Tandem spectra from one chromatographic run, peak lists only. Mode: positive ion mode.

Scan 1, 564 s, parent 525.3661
{"mz_values": [105.1209,133.0829,136.0440,141.0767,195.2030,224.1119,264.2095,264.7660,285.1429,287.1496,313.1763,314.1863,315.1696,339.2281,342.1180,463.2095,522.4321,522.6010],
 "intensity_values": [14,14,14,15,17,21,16,15,100,20,48,18,13,14,14,14,17,24]}

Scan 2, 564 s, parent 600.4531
{"mz_values": [161.0595,194.9946,197.0112,203.0865,207.0647,225.0721,227.0732,235.1333,263.1337,264.1222,281.1316,298.0703,299.1420,299.1773,351.1597,355.2090,455.3473,490.3031],
 "intensity_values": [17,37,22,20,18,100,18,20,18,17,25,25,35,22,18,17,18,28]}

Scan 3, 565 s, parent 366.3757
{"mz_values": [60.8983,102.0812,109.0940,130.1521,156.8703,174.1101,203.0468,220.0028,226.8155,235.0601,267.1645,275.1409,281.8342,284.2882,285.2926,305.0526,324.3241,347.1633],
 "intensity_values": [14,13,15,13,13,12,9,12,7,12,12,17,18,100,27,11,11,10]}

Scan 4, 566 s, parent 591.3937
{"mz_values": [104.1012,129.0491,184.0695,195.0502,195.0696,207.0954,213.0744,217.0851,223.0350,283.2646,313.1782,336.3212,419.3527,477.3172,481.2744,535.3160,551.5062,588.3729],
 "intensity_values": [100,42,64,44,48,48,95,57,42,50,45,59,46,47,69,68,43,46]}

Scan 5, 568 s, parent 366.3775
{"mz_values": [140.9208,141.1547,167.0399,225.1316,252.0856,264.1092,265.1935,267.1637,270.7823,284.2919,285.2957,303.1824,309.9858,324.3264,347.1674,351.1931,364.2423],
 "intensity_values": [32,39,33,25,52,14,21,19,38,100,69,43,51,43,32,30,36]}

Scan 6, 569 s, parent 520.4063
{"mz_values": [117.0486,127.0632,191.0988,210.1240,210.1846,215.1196,226.0699,232.1356,250.1399,250.1781,253.2715,256.2661,264.2676,278.1356,417.3423,439.3366,459.3466,518.3790],
 "intensity_values": [20,18,33,18,21,20,18,25,100,18,20,22,18,31,18,18,18,19]}

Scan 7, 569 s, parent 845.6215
{"mz_values": [175.0906,176.9701,184.0701,185.0668,265.1481,279.0887,391.3497,406.3203,428.2154,514.0170,517.0662,530.2598,554.2144,580.5232,771.6189,782.6001,787.5433,845.6104],
 "intensity_values": [26,28,100,30,32,31,26,26,32,28,27,32,31,27,26,26,27,63]}

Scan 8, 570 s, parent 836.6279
{"mz_values": [147.8897,184.0659,185.1320,203.1715,257.8291,264.2773,297.0955,298.0908,361.3131,390.3035,394.7577,474.3799,525.3646,537.5019,651.5362,653.5372,832.5807,836.6223],
 "intensity_values": [27,100,35,31,31,37,44,28,33,31,31,31,27,29,27,29,43,62]}

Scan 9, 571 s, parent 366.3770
{"mz_values": [149.0485,156.0739,209.0814,226.2495,267.1605,283.2454,284.2918,285.2882,285.3252,324.3123,342.3830,342.8506,347.1780],
 "intensity_values": [12,14,19,15,16,13,100,16,15,23,19,21,17]}

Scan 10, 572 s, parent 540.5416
{"mz_values": [67.9187,203.0893,230.2472,256.2580,257.2641,264.2592,281.1732,282.2743,283.2576,284.2542,284.2920,286.1458,300.2916,303.3280,311.2888,313.1851,355.7003,537.6082],
 "intensity_values": [22,22,49,73,42,23,20,62,100,20,82,22,23,22,95,21,24,24]}

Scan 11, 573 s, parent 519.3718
{"mz_values": [131.1528,161.0595,189.1521,191.0983,232.1316,250.1398,251.1516,278.1430,296.1487,297.1575,407.2372,408.2238,408.2664,459.3470,459.4749,467.8415,474.0587,519.3651],
 "intensity_values": [15,16,15,26,39,100,13,14,20,15,82,14,21,18,17,14,14,92]}

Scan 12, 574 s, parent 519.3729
{"mz_values": [115.0639,116.0478,175.1198,180.9760,205.1333,217.0970,219.0980,250.1374,251.1509,307.8356,330.9613,387.9610,407.2394,407.3039,408.2415,512.7014,517.2433,517.3561],
 "intensity_values": [31,32,47,27,34,31,31,31,35,31,29,33,100,30,40,32,38,44]}

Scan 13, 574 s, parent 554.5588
{"mz_values": [227.0405,252.3039,263.1953,270.2767,271.2732,297.7100,299.3359,308.9712,311.1660,311.2912,312.1689,312.2927,313.1774,370.2438,551.5020,551.6277,552.6307,554.5556],
 "intensity_values": [18,21,20,100,33,23,22,23,33,62,20,43,60,22,19,51,27,95]}

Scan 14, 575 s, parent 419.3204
{"mz_values": [53.0307,145.0078,146.9694,149.0186,155.0071,163.0122,180.9546,196.8970,217.0208,221.0523,285.7895,318.1447,321.2034,339.2174,357.2144,372.2794,388.2001,414.8470],
 "intensity_values": [27,15,14,100,21,19,16,17,17,18,16,16,16,14,16,13,16,18]}

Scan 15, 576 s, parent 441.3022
{"mz_values": [106.0554,149.0389,166.0516,180.0378,184.0699,189.0072,219.1763,237.0748,247.1884,315.1497,321.2896,332.1713,337.1576,377.2053,382.0430,410.7926,419.1820,423.3103],
 "intensity_values": [44,53,41,49,100,45,48,45,46,48,56,43,48,49,55,45,43,56]}

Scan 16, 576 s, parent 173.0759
{"mz_values": [71.0299,104.0426,115.0469,128.0522,129.0639,131.0641,143.0760,144.0702,145.0700,146.0767,155.0553,156.0766,157.0599,157.0809,158.0789,159.0871,160.0950,171.0991],
 "intensity_values": [24,20,18,19,50,21,19,24,26,18,36,19,26,29,25,100,43,25]}

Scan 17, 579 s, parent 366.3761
{"mz_values": [102.0833,111.0359,116.0989,124.1088,128.1035,130.1178,146.9883,171.0621,203.8268,247.1376,267.1697,283.2516,283.7541,284.2910,285.2900,299.3247,321.0318,324.3183],
 "intensity_values": [8,7,15,9,8,7,7,7,7,7,9,8,7,100,46,7,7,8]}

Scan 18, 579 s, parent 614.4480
{"mz_values": [141.0504,171.0049,213.1250,240.8848,283.2750,313.1986,328.3137,356.0862,356.3453,419.2662,484.0509,502.3087,503.3146,506.3587,551.5424,579.5543,610.5782,612.5915],
 "intensity_values": [54,45,60,45,52,50,51,55,49,46,52,65,46,44,47,51,48,100]}

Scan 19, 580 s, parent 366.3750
{"mz_values": [97.0605,97.0958,102.0791,114.0862,116.1097,128.1014,130.1543,151.1299,184.8856,199.9626,212.1881,222.8684,232.0346,244.1102,284.2907,285.2966,325.1483,352.1518],
 "intensity_values": [5,7,6,8,7,6,5,6,5,7,7,5,6,5,100,23,6,7]}

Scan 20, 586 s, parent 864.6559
{"mz_values": [122.0915,284.2955,299.0710,446.2614,452.2921,474.2106,475.9842,522.5255,523.5217,524.5247,540.5343,541.5378,542.5365,783.5623,792.5880,793.6042,800.5352,862.5292],
 "intensity_values": [8,7,6,7,7,7,7,65,13,12,100,64,24,7,8,7,6,7]}

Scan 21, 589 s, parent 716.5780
{"mz_values": [184.0664,244.9193,252.2679,264.2642,266.2897,351.1075,379.2827,405.9836,506.4881,518.4898,519.4968,520.5054,521.5089,536.5020,537.5164,586.3766,698.9677,701.5579],
 "intensity_values": [27,25,41,100,27,33,30,26,30,90,48,44,41,41,27,27,28,26]}

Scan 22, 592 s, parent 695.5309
{"mz_values": [210.1183,252.9043,256.1253,264.2570,274.1402,275.1165,284.1300,311.2972,320.1460,321.1475,322.1512,334.9760,420.2411,453.2862,502.4937,520.4993,682.6062,693.6124],
 "intensity_values": [12,11,20,21,28,14,12,18,100,31,20,11,12,11,11,19,11,14]}

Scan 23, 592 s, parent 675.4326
{"mz_values": [45.9735,120.0924,180.0856,184.0674,195.0112,268.9128,313.1745,320.1482,345.0719,363.1912,399.2593,441.2987,519.3594,526.2905,551.3797,596.3087,672.9155,675.4285],
 "intensity_values": [21,26,27,57,24,20,23,65,22,23,24,21,21,22,22,27,24,100]}

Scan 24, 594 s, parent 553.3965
{"mz_values": [89.0360,162.0632,189.9488,252.2591,261.1749,263.2206,264.2577,267.2708,292.1334,311.1593,312.1646,313.1769,313.8894,314.1761,550.6278,551.3508,551.3821,551.6323],
 "intensity_values": [11,12,15,11,12,12,11,12,13,29,24,100,12,35,88,19,19,79]}

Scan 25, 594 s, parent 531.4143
{"mz_values": [104.9940,111.1141,112.1183,113.1255,185.1480,193.1150,219.1505,248.0206,256.9288,271.2537,288.1785,301.1693,320.1843,369.7723,396.2212,447.3752,520.3644,529.4762],
 "intensity_values": [100,29,25,23,24,21,21,23,20,23,20,20,20,29,22,20,23,21]}

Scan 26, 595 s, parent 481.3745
{"mz_values": [116.0454,123.1113,130.1498,227.0191,263.1916,280.1398,281.2031,312.1732,313.1840,314.1857,342.2356,379.1662,389.8043,405.7949,413.2634,426.8330,454.8207,478.4998],
 "intensity_values": [65,58,65,62,100,64,53,60,53,56,79,65,80,57,58,82,56,55]}

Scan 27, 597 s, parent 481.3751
{"mz_values": [109.0554,111.1137,123.9318,173.0145,203.1348,209.1447,225.0452,241.1540,248.1557,263.1968,264.1928,311.2974,313.1750,355.0741,384.8594,405.8194,425.7325,481.3697],
 "intensity_values": [10,11,10,12,9,13,11,9,9,36,25,11,38,10,10,15,9,100]}

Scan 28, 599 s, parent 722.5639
{"mz_values": [106.9463,125.1017,139.1408,159.1284,184.0683,226.9651,260.1663,261.1653,267.1635,273.2201,386.2888,403.2099,538.5240,539.3785,541.4968,578.5209,589.4199,707.5246],
 "intensity_values": [29,23,23,23,100,25,26,26,23,25,23,29,29,28,25,26,23,23]}

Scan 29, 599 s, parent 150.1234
{"mz_values": [101.8541,106.0695,106.9195,107.0656,117.0485,120.0742,132.0748,133.0644,134.0885,135.0963,136.0578,147.0970,148.1050],
 "intensity_values": [38,35,35,26,34,76,18,29,35,100,17,34,32]}

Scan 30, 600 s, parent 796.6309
{"mz_values": [146.1109,146.9799,170.8829,184.0686,195.0001,206.1286,300.8934,313.2660,335.1144,337.1051,372.0178,468.2972,482.3898,534.3396,593.3730,752.5283,793.5354,793.5958],
 "intensity_values": [8,8,7,100,8,9,7,6,7,7,6,6,7,6,6,7,8,7]}

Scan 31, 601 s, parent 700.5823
{"mz_values": [173.0761,184.0696,241.1021,252.2661,263.1566,264.2645,265.2679,266.2749,282.2776,339.2839,502.4967,503.4930,520.5052,521.5129,522.4999,553.3906,682.5627,683.5635],
 "intensity_values": [21,18,24,21,8,100,39,8,13,10,18,10,41,31,7,25,22,16]}

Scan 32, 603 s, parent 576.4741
{"mz_values": [104.9915,111.1104,123.0076,127.1449,169.1991,170.2021,179.1150,191.9972,297.3320,319.2488,320.9681,323.2891,345.2076,430.2679,533.3840,573.5312,574.3558,574.4395],
 "intensity_values": [62,46,33,38,37,40,37,30,30,30,49,32,100,33,34,34,31,44]}

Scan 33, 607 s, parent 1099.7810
{"mz_values": [329.1613,552.6193,553.2742,553.3985,568.5672,569.3622,570.3642,571.3625,572.3595],
 "intensity_values": [4,4,3,3,4,100,32,14,11]}

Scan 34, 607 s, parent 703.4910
{"mz_values": [145.1143,170.0882,172.0894,173.0735,174.0797,175.1160,184.0684,195.1699,266.2759,313.1796,339.2816,359.0707,364.2563,375.1640,504.2226,553.3868,554.3850,555.3851],
 "intensity_values": [29,52,35,100,32,97,95,31,36,98,44,37,45,31,31,86,45,52]}

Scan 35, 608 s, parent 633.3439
{"mz_values": [104.9946,111.1096,233.0423,261.0211,268.0916,268.9705,291.0842,313.1765,347.1138,348.1178,349.1077,363.1082,365.1245,367.1271,419.1406,421.1329,437.1339,457.3027],
 "intensity_values": [23,40,22,30,23,27,22,23,100,56,43,23,54,30,29,35,23,22]}

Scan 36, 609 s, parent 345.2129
{"mz_values": [95.9661,104.9911,106.9876,110.1052,117.0638,130.9866,133.1037,162.9182,191.9893,210.9846,240.2313,254.9464,270.1086,310.9677,316.1818,343.3153],
 "intensity_values": [52,100,57,54,53,23,64,50,51,54,57,26,52,58,16,43]}

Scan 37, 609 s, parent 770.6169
{"mz_values": [113.0432,156.0666,164.0051,170.1349,179.1057,184.0672,185.0687,186.0680,213.0037,239.1436,241.1007,241.1665,242.1064,242.3049,259.1633,526.3552,553.3929,631.5640],
 "intensity_values": [5,5,5,6,6,100,12,5,7,5,57,6,9,5,6,6,17,6]}

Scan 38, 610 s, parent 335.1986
{"mz_values": [152.0683,178.9276,195.7733,196.9366,198.9317,201.0312,206.9283,210.9295,219.9526,224.9658,243.0857,257.0949,268.9593,270.9491,294.3619,302.2686,332.3269,333.3795],
 "intensity_values": [26,21,19,100,58,22,34,23,25,28,19,20,35,31,22,24,34,27]}

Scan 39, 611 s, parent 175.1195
{"mz_values": [62.0904,84.1085,119.0667,134.0901,134.8215,142.0663,144.0723,145.0694,146.0699,147.0863,158.0886,159.0837,160.0933,161.1150,161.1528,172.9804,173.1139,175.1196],
 "intensity_values": [26,25,23,26,21,26,19,56,48,23,42,64,100,25,28,17,30,28]}

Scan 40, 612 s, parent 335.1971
{"mz_values": [131.1140,146.9645,166.9817,171.0339,178.9368,185.0427,196.9348,199.0158,201.0390,206.9330,208.9301,208.9502,217.0294,219.0507,229.0683,250.9479,289.9717,333.1508],
 "intensity_values": [30,29,34,30,30,37,100,27,56,56,51,34,32,32,50,42,30,28]}

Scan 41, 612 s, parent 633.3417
{"mz_values": [158.0914,178.9317,199.0048,217.0446,223.0471,255.7890,313.1785,327.0927,345.1960,347.1165,349.1098,365.1255,367.1202,377.2594,386.9820,494.4908,506.3066,629.9134],
 "intensity_values": [33,32,34,31,34,31,34,58,33,89,32,100,67,29,34,31,33,36]}

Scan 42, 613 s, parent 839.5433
{"mz_values": [184.0698,211.1030,252.1523,271.0938,306.2808,309.1271,310.1275,311.1477,344.9689,410.2081,475.3420,553.3891,554.3875,554.4307,556.4078,591.4274,695.6378,791.6436],
 "intensity_values": [12,11,10,8,10,100,22,20,9,9,11,11,12,10,9,11,9,9]}

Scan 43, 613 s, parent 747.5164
{"mz_values": [157.0998,178.1049,184.0699,189.1385,198.9038,201.1266,213.1319,214.1186,215.1170,217.1006,218.1046,219.1005,263.1985,605.5468,606.5519,733.5165,744.5302,744.5987],
 "intensity_values": [7,9,18,7,8,7,7,8,20,100,10,12,7,31,12,7,9,8]}

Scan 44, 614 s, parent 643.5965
{"mz_values": [121.0077,122.0058,137.0072,141.0202,151.1572,152.9968,157.0125,164.1089,171.0120,177.0127,302.3036,374.3052,391.3036,392.3051,393.2869,406.2126,409.3100,643.5911],
 "intensity_values": [57,21,40,24,21,63,23,24,48,30,22,47,100,48,42,25,30,39]}

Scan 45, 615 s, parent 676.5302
{"mz_values": [100.1028,118.1187,129.0852,144.0939,144.1694,146.0829,146.1125,147.0857,147.1140,148.0858,150.1205,151.0811,167.1763,184.0712,289.9546,347.1224,634.3042,673.3646],
 "intensity_values": [18,18,13,15,31,13,100,37,16,15,17,16,13,18,15,13,15,11]}

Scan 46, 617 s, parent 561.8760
{"mz_values": [104.9915,159.0131,289.1773,308.0726,332.1036,347.1206,348.1216,349.1135,365.1235,391.1746,393.1741,475.2633,475.7735,476.2739,476.7718,559.3694,559.8718,560.3701],
 "intensity_values": [27,21,29,21,21,36,29,24,30,43,20,50,39,54,28,61,39,100]}

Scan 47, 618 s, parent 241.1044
{"mz_values": [70.9577,87.1148,134.9971,170.0543,182.0722,183.0866,184.1102,186.1214,209.1015,211.1163,212.1304,213.1545,223.1152,224.1268,225.1436,239.1438],
 "intensity_values": [44,38,45,41,45,55,34,37,100,38,32,32,51,49,48,37]}

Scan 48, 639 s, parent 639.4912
{"mz_values": [56.0845,113.1257,133.0601,151.0683,179.0668,197.0786,207.0592,225.0721,226.0798,243.0826,337.2270,356.3539,359.2630,391.3084,401.3114,408.3003,467.3427,557.5315],
 "intensity_values": [12,15,12,14,35,12,29,100,13,12,12,13,13,34,15,12,14,13]}

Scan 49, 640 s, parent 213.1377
{"mz_values": [74.1044,102.0492,106.0410,144.0763,145.1013,158.0916,170.0730,181.0724,183.0859,184.0966,186.0858,193.0881,196.0963,197.1025,198.1101,199.1214,200.1290,211.0887],
 "intensity_values": [32,39,39,64,35,59,32,34,46,33,100,31,43,65,31,30,36,31]}

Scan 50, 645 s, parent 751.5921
{"mz_values": [209.0819,247.1372,253.0672,256.1295,259.1699,271.0812,274.1414,284.1205,302.1329,303.1499,320.1465,321.1523,338.1575,339.1635,432.2756,450.2892,563.4147,747.5118],
 "intensity_values": [9,4,44,9,8,6,9,5,9,4,100,15,11,4,5,6,4,8]}

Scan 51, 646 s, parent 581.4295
{"mz_values": [119.8878,120.9895,158.9632,159.1313,171.1226,172.1026,172.9257,263.1938,283.2693,313.1769,314.1800,341.2102,342.2133,343.2116,344.2074,345.1449,578.6512,579.6574],
 "intensity_values": [6,8,6,6,6,6,6,15,6,85,20,100,33,16,7,9,11,10]}

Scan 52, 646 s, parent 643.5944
{"mz_values": [121.0101,137.0058,153.0121,154.9923,179.1127,225.0672,257.1336,264.2692,283.2593,367.2068,373.2936,374.2873,391.3041,392.3015,575.4217,607.5754,641.5110,641.6185],
 "intensity_values": [64,63,56,49,53,51,49,50,51,57,80,50,100,84,51,50,52,81]}

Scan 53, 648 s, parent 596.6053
{"mz_values": [142.9309,166.0798,186.9177,193.1212,282.2688,285.3322,311.2918,312.3216,313.3207,354.1414,369.3065,375.1986,415.9174,431.2224,510.1817,593.8537,594.4405,596.6008],
 "intensity_values": [20,23,25,26,22,22,100,71,34,21,20,26,21,21,22,22,24,33]}

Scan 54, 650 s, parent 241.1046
{"mz_values": [127.9438,133.0874,159.0581,168.0725,169.0722,185.1183,196.0404,197.0981,198.1212,199.1193,209.0984,210.1079,212.1591,213.1317,214.1081,224.1259,225.1464,239.1473],
 "intensity_values": [39,39,41,56,62,43,36,37,36,79,100,40,50,64,40,62,42,35]}

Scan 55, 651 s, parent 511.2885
{"mz_values": [125.1261,142.9326,143.9290,144.9333,161.1299,181.0774,214.1343,254.2443,263.1894,300.1689,327.2179,467.2729,494.5074,508.5426,509.2599,509.2959,509.4016,509.5412],
 "intensity_values": [15,100,19,21,16,16,14,14,22,18,15,15,20,21,15,19,18,17]}

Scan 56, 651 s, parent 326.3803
{"mz_values": [91.0088,118.9591,134.9230,174.9852,183.0559,186.2217,207.1352,245.8915,247.1848,250.0898,267.1603,267.2708,285.2981,298.1524],
 "intensity_values": [69,88,48,43,68,95,55,88,68,62,100,65,78,86]}

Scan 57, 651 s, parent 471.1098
{"mz_values": [116.0422,125.0149,171.0623,172.1088,174.1151,177.1102,237.2612,253.1415,267.1277,313.9388,318.8010,415.1664,427.0179,444.8371,469.0766,469.3394,469.3781,471.1042],
 "intensity_values": [39,45,47,49,53,77,52,50,52,57,36,36,33,40,35,64,74,100]}

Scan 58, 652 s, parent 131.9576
{"mz_values": [58.8445,84.2089,117.0507,118.9613,125.4157],
 "intensity_values": [9,88,89,100,66]}

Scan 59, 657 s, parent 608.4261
{"mz_values": [113.0898,132.0659,158.9857,173.1141,175.0909,195.9155,213.9398,221.0785,238.9379,299.0641,355.0681,369.3486,385.1682,415.2240,483.9343,489.3106,514.2117,605.4072],
 "intensity_values": [51,56,55,82,54,57,51,69,53,78,100,54,55,51,52,53,53,54]}

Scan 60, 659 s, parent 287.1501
{"mz_values": [113.0517,113.1260,123.0720,145.0129,172.0924,183.1105,186.8555,210.8724,214.9803,243.1609,245.0633,247.1232,250.8654,251.1365,268.9757,272.1206,274.1394,285.1334],
 "intensity_values": [80,22,85,89,85,55,55,58,65,94,100,82,71,94,66,77,54,82]}

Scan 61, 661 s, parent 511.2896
{"mz_values": [128.0612,142.9321,175.1094,177.1054,203.1719,249.2605,274.2741,283.2636,361.2722,401.2558,401.8060,469.3924,494.4380,508.5421,509.3735,509.4768,509.5445,509.5893],
 "intensity_values": [27,100,34,27,23,27,29,30,23,26,28,35,24,75,31,31,41,26]}

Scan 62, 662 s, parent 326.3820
{"mz_values": [99.9914,135.1104,158.9555,180.9786,186.2174,187.2197,201.0362,209.1130,252.1331,300.1624,310.1401,311.1429,312.1791,313.1606,316.7160,320.3129,324.1588,324.2058],
 "intensity_values": [51,55,45,10,100,34,40,43,42,23,29,21,28,31,11,19,35,50]}

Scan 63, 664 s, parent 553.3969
{"mz_values": [133.0776,151.1445,186.9445,223.0643,263.1923,285.8157,287.2099,291.2804,313.1770,314.1775,314.2559,315.1701,391.2863,419.8329,550.6326,551.3550,551.6289,553.3933],
 "intensity_values": [16,18,19,14,22,15,15,15,80,34,17,17,14,14,100,20,53,50]}

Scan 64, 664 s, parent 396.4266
{"mz_values": [107.0676,128.1351,130.1537,162.0504,177.8284,189.1243,224.1651,262.9945,285.2979,294.0952,340.3629,341.3574,366.7407,379.3131,380.3057,394.3540],
 "intensity_values": [45,45,51,42,53,47,45,35,37,52,100,57,27,32,43,25]}

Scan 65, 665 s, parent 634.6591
{"mz_values": [97.0918,117.0893,170.1111,184.0775,231.1867,251.1196,266.2828,268.2971,269.2992,270.2747,286.3108,321.2360,366.3689,410.2393,419.3927,468.2924,532.1758,616.6339],
 "intensity_values": [18,20,17,21,17,16,32,100,17,17,30,17,17,17,17,21,17,36]}

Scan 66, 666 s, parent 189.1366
{"mz_values": [102.9454,107.0615,118.9626,120.0749,144.0627,145.0702,145.0914,146.0796,158.1186,159.0857,160.0992,171.0845,172.1113,173.1009,174.1090,175.1089,187.1296,187.2303],
 "intensity_values": [36,35,50,39,39,78,37,58,38,88,37,89,85,94,100,53,41,48]}

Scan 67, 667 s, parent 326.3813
{"mz_values": [120.0575,154.9845,159.0280,167.2019,177.1208,186.2137,189.0806,191.0253,256.2596,280.1431,281.1597,295.1883,296.2968,311.1426,314.1750],
 "intensity_values": [51,23,55,32,29,100,34,13,46,31,20,32,36,36,34]}

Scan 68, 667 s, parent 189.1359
{"mz_values": [103.0454,129.0671,135.1034,142.0567,147.0995,157.0812,158.0921,158.1237,159.0841,160.0954,171.0901,173.1080,174.1095,174.1362,175.1116,176.1188,186.1213,187.1150],
 "intensity_values": [21,21,18,20,18,24,23,19,52,35,40,40,100,20,20,23,21,31]}

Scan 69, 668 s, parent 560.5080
{"mz_values": [83.9881,104.9914,186.1050,226.9472,253.2240,258.1838,267.1182,267.2580,335.1290,361.2072,374.2661,394.7062,445.2067,445.3495,509.9070,542.4836,543.4572,557.8737],
 "intensity_values": [77,62,58,71,72,85,58,66,71,72,94,58,58,83,100,86,72,62]}

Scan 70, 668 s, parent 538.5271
{"mz_values": [64.9494,131.0228,153.0714,177.1077,237.2460,252.2653,253.2674,256.2527,257.2607,264.2647,265.2353,265.2667,266.2774,282.2757,283.2682,299.0636,311.1392,538.5322],
 "intensity_values": [6,7,7,7,6,22,11,7,7,100,6,26,10,41,6,6,7,6]}

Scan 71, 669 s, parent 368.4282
{"mz_values": [146.0949,146.9764,150.8122,155.0811,200.0837,205.0332,250.1402,263.1497,264.2594,267.1604,268.1694,349.1563,351.2005,352.3909,357.1462,366.1432,366.2024],
 "intensity_values": [75,37,32,100,60,71,74,65,80,23,18,83,45,69,54,91,86]}

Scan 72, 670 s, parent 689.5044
{"mz_values": [103.0849,151.0739,177.1079,184.0701,188.0973,192.8033,208.1275,223.1362,237.2984,239.0532,240.0586,279.1754,283.2624,331.2110,344.9799,385.2187,620.6747,689.4985],
 "intensity_values": [23,30,24,33,29,28,29,23,25,33,31,23,27,30,32,25,24,100]}

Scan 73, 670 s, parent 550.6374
{"mz_values": [117.9502,124.0714,129.9775,145.1156,153.0465,153.1400,223.0589,227.9557,236.0618,263.1940,266.1374,297.0169,304.8965,309.7444,313.1778,418.9904,463.2527,501.4921],
 "intensity_values": [20,20,21,20,26,20,21,21,23,29,21,23,26,26,100,23,23,22]}

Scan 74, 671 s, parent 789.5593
{"mz_values": [72.0784,164.0018,184.0699,185.0693,271.9921,297.0957,323.2074,323.2968,355.1606,356.0760,520.9450,567.9825,603.5372,605.5462,729.5346,786.5904,787.5911,789.5507],
 "intensity_values": [8,7,100,15,8,7,9,8,7,9,8,7,13,8,8,14,16,98]}

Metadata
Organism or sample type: Homo sapiens
Mass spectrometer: maXis
Preparation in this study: Sputum extracted sequentially with ethyl acetate then methanol, dried, redissolved in methanol; Bruker maXis qTOF, water/acetonitrile gradient with 0.1% formic acid, positive mode data-dependent MS/MS.
Sample: material: sputum; extract: ethyl acetate then methanol; clinical group: cystic fibrosis
Data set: Old Sputum Longitudinal
Keywords: CF sputum
